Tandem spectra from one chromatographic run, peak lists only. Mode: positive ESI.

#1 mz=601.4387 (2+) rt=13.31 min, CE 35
Medium (5–25 %) | 114.725,117.331,124.730,126.066,136.720,147.337,147.376,160.854,161.355,171.047,177.428,179.011,225.306,236.814,292.025,327.195,350.774,390.531,585.446,1001.915
Strong (> 25 %) | 133.085,147.347,147.357,147.367,173.455,173.464,177.112

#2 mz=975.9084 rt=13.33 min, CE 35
Strong (> 25 %) | 105.018,107.106,130.064,149.852,161.017,181.147,251.100,300.716,309.893,456.807,464.301,763.826

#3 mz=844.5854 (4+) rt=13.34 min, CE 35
Medium (5–25 %) | 162.377,170.099,182.520,191.872,196.368,211.086,325.233,374.534,403.098,421.421,970.335,1172.011,1188.548,1539.595
Strong (> 25 %) | 173.462,791.788,809.800,844.583

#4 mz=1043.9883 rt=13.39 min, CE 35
Weak (≤ 5 %) | 115.997,116.002,224.123,287.933,314.829,342.220,359.380,611.766,706.714,749.951,960.289
Strong (> 25 %) | 1043.989

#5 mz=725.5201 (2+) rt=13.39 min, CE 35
Medium (5–25 %) | 126.587,131.731,134.089,143.622,151.749,153.119,177.111,216.610,226.858,231.233,233.152,261.861,295.077,317.057,398.865,429.187,429.648,727.024,1256.705,1390.498,1413.060
Strong (> 25 %) | 133.086,173.458,173.468

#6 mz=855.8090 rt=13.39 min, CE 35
Weak (≤ 5 %) | 101.898
Medium (5–25 %) | 95.085,113.133,187.242,304.681,855.812
Strong (> 25 %) | 165.091,552.505,553.509,554.512,580.536,581.540,582.543

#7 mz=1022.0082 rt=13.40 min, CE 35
Medium (5–25 %) | 126.887,128.948
Strong (> 25 %) | 173.059,186.028,186.058,313.213,313.847,381.979,437.235,707.695,943.754,1022.009

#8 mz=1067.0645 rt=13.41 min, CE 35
Medium (5–25 %) | 113.090,130.922,169.095,475.486,532.385,587.841,897.198,907.681
Strong (> 25 %) | 1022.007

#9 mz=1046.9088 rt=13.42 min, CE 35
Strong (> 25 %) | 117.978,124.888,186.058,208.033,223.212,485.234,517.977,640.010,913.584

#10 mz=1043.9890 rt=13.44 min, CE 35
Weak (≤ 5 %) | 109.101,115.997,116.002,128.129,131.847,146.157,151.875,185.002,271.275,279.896,294.877,341.183,565.411,813.091
Strong (> 25 %) | 1043.989

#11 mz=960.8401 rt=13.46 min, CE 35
Medium (5–25 %) | 102.055,108.035,165.090,210.822,349.245,367.098,673.519,813.079,943.795
Strong (> 25 %) | 175.075,379.227,645.524,737.642

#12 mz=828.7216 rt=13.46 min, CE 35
Weak (≤ 5 %) | 92.082,100.081,112.847,165.090,178.842,198.968,201.091,230.972,231.026,236.900,316.026,342.855,419.003,442.368,480.382,541.502,795.699
Medium (5–25 %) | 386.378,545.421,794.706,810.710
Strong (> 25 %) | 811.717,828.720

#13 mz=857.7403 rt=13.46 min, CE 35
Weak (≤ 5 %) | 97.101,117.091,151.075,210.203,214.165,219.985,282.012,283.808,318.007,452.942,492.381,579.536,680.812
Medium (5–25 %) | 175.075,177.091,177.112,179.106,221.138,265.164,414.097,429.375,443.388,591.440,601.517
Strong (> 25 %) | 133.085,165.091,441.373,857.752

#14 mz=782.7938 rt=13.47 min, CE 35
Medium (5–25 %) | 95.085
Strong (> 25 %) | 102.848,102.985,118.016,122.898,178.153,228.804,366.358,366.382,395.268,472.417,509.456,509.494,523.476,603.406

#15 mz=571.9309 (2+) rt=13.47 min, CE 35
Weak (≤ 5 %) | 107.219,117.841,127.160
Medium (5–25 %) | 114.475,124.156,129.958,131.070,134.089,177.112,193.976,214.515,227.764,277.374,371.228,372.231,373.232,428.761,513.150,519.188,555.436,573.511
Strong (> 25 %) | 133.086,173.459

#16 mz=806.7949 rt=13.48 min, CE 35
Strong (> 25 %) | 89.059,95.085,107.136,109.101,121.101,261.260,292.137,364.222,507.509,529.499,708.004

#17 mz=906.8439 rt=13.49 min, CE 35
Weak (≤ 5 %) | 103.112,109.144,111.117,121.101,122.104,123.117
Medium (5–25 %) | 95.085,97.101,109.101,135.116,253.320,265.251,289.297,433.828,441.167,473.466,484.375,493.862,553.074,579.526,591.531,603.533,608.567,609.575,619.563,900.065
Strong (> 25 %) | 577.519,604.537,605.543,606.553,607.559,633.579

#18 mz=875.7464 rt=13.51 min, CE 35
Weak (≤ 5 %) | 137.096,602.524
Medium (5–25 %) | 447.384,575.504,576.507
Strong (> 25 %) | 165.091,429.373

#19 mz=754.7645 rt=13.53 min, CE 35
Weak (≤ 5 %) | 89.059,389.322,495.477,553.477
Strong (> 25 %) | 509.492

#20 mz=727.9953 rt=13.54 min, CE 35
Strong (> 25 %) | 89.060,95.951,101.873,133.086,191.936,308.240,351.909,382.301,401.837,419.874,444.700,492.141

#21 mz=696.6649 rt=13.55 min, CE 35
Strong (> 25 %) | 89.060,114.951,234.289,308.081,311.293,357.689,471.475,527.285

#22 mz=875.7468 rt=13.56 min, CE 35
Weak (≤ 5 %) | 205.122,578.520,602.521,604.537
Medium (5–25 %) | 447.382,575.501,576.505
Strong (> 25 %) | 165.091,429.372

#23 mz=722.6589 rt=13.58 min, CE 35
Weak (≤ 5 %) | 88.958,183.805,218.795,310.058,404.449,409.758,420.453,467.223,495.266,633.819,663.450,669.326
Strong (> 25 %) | 722.658

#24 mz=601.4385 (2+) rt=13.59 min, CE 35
Medium (5–25 %) | 110.423,111.769,115.043,128.673,129.149,134.089,140.830,147.333,147.341,147.371,147.380,154.171,170.477,221.138,416.256,495.143,501.780,638.304,705.683,869.758,1112.424
Strong (> 25 %) | 133.085,147.352,147.361,173.463,177.112,417.260

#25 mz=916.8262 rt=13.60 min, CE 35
Medium (5–25 %) | 95.085,96.036,98.862,102.868,193.194,399.039,593.418
Strong (> 25 %) | 264.268,603.535,617.550,898.894

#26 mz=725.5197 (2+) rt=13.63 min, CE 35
Medium (5–25 %) | 128.145,131.070,136.426,178.494,221.138,229.651,257.574,262.427,294.362,341.340,353.217,366.548,397.246,423.374,523.829,622.230,717.013,725.516,1286.177
Strong (> 25 %) | 133.086,173.456,173.465,177.112

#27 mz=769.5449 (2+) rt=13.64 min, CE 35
Medium (5–25 %) | 131.070,143.194,173.454,180.385,221.138,261.824,264.529,265.164,280.255,341.341,753.577,769.544,814.164,833.491,901.385,972.903,1048.644,1407.033,1441.227
Strong (> 25 %) | 133.085,173.464,177.112

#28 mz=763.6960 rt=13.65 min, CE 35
Weak (≤ 5 %) | 227.106,468.472,493.404,535.508
Medium (5–25 %) | 479.388
Strong (> 25 %) | 745.684,763.694

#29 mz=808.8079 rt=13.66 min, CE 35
Strong (> 25 %) | 94.944,106.942,125.150,135.001,180.078,186.889,233.133,244.143,378.079,384.976,409.241

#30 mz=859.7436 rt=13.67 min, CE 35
Weak (≤ 5 %) | 95.859,99.018,158.835
Medium (5–25 %) | 163.112,164.115,166.094,177.090,223.778,484.576,699.873,705.976
Strong (> 25 %) | 165.091,429.372,430.376,431.379

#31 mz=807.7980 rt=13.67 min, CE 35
Strong (> 25 %) | 167.836,189.158,229.264,246.003,264.030,267.918,284.733,312.264,361.178,516.116,549.522,550.528,658.689,689.488,733.862

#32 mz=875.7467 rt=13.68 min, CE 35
Weak (≤ 5 %) | 205.122
Medium (5–25 %) | 447.383
Strong (> 25 %) | 165.091,429.372

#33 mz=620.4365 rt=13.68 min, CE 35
Medium (5–25 %) | 87.044,121.064,209.116,210.939,306.785,367.067,439.867,486.793
Strong (> 25 %) | 89.059,133.086,227.200,233.190,239.149,277.216,603.410,620.439

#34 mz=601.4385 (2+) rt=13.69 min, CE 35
Medium (5–25 %) | 115.826,133.590,144.309,147.334,147.344,246.813,251.562,425.305,487.539,750.147,915.441
Strong (> 25 %) | 133.085,134.089,147.353,147.364,147.373,147.383,173.455,173.465,177.112

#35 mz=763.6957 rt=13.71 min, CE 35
Weak (≤ 5 %) | 493.403
Medium (5–25 %) | 479.388
Strong (> 25 %) | 745.684,763.695

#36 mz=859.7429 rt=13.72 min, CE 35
Weak (≤ 5 %) | 98.132,107.862
Medium (5–25 %) | 163.112,164.114,166.094,177.089,557.802,587.014,810.400
Strong (> 25 %) | 165.091,429.372,430.375,431.379

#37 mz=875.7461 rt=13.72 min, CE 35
Weak (≤ 5 %) | 205.122
Medium (5–25 %) | 447.383
Strong (> 25 %) | 165.091,429.372

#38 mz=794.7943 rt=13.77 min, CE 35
Weak (≤ 5 %) | 149.132,269.284,731.940
Medium (5–25 %) | 521.454,521.493,535.507,537.524
Strong (> 25 %) | 549.523

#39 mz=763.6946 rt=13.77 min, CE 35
Weak (≤ 5 %) | 133.064,145.025,166.099,227.106,297.762,307.311,312.820,371.436,409.487,439.155,451.197,653.634,653.692,694.282,712.087
Medium (5–25 %) | 479.388
Strong (> 25 %) | 745.685,763.694

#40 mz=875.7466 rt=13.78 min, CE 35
Weak (≤ 5 %) | 205.122
Medium (5–25 %) | 447.383
Strong (> 25 %) | 165.091,429.372

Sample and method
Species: Homo sapiens
Acquired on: Obitrap ID-X Tribrid
Run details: time: 219 days post-mortem; clinical group: deceased body donor; material: tibial bone; method: reversed-phase C18, positive ESI, lipidomics; decomposition stage: Skeletonised
Project: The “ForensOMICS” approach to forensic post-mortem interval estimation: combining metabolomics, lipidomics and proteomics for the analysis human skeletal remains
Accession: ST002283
